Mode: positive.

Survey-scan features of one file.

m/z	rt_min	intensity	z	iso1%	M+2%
342.206	2.93	7.9e1	-	-	-
298.092	3.04	1.3e2	-	-	-
501.114	3.06	1.9e2	-	-	-
231.166	3.09	1.1e2	-	-	-
253.115	3.10	8.4e1	-	-	-
235.140	3.11	1.4e2	-	-	-
229.151	3.11	1.2e2	-	-	-
448.183	3.15	9.1e2	1	26	-
205.091	3.21	5.1e2	-	-	-
189.070	3.21	1.9e2	-	-	-
267.127	3.24	7.9e1	-	-	-
307.164	3.25	1.8e2	1	24	13
561.230	3.27	3.9e2	-	-	-
359.221	3.31	1.3e2	-	-	-
338.080	3.31	5.2e2	1	20	-
231.165	3.35	3.2e2	-	-	-
261.140	3.35	9.2e1	-	-	-
158.960	3.47	8.0e1	-	-	-
611.146	3.52	9.4e1	-	-	-
438.185	3.58	8.7e1	-	-	-
693.059	3.61	1.8e2	-	-	-
581.127	3.62	4.9e3	-	-	-
582.139	3.62	1.7e3	1	24	6
563.128	3.62	1.0e2	-	-	-
1162.271	3.62	8.5e1	-	-	-
177.052	3.66	1.8e2	1	11	-
436.166	3.66	1.1e2	-	-	-
401.150	3.70	1.3e2	-	-	-
595.152	3.79	2.4e2	-	-	-
265.151	3.80	1.0e2	-	-	-
582.139	3.81	3.2e3	1	26	-
563.125	3.81	2.3e2	1	28	-
1741.395	3.81	2.0e2	1	102	-
613.125	3.81	1.9e2	1	31	-
608.091	3.81	1.1e2	-	-	-
423.172	3.81	8.7e1	-	-	-
597.137	3.81	8.3e1	-	-	-
1161.263	3.81	2.9e2	1	59	-
580.129	3.81	2.4e2	-	-	-
579.123	3.81	1.6e2	-	-	-
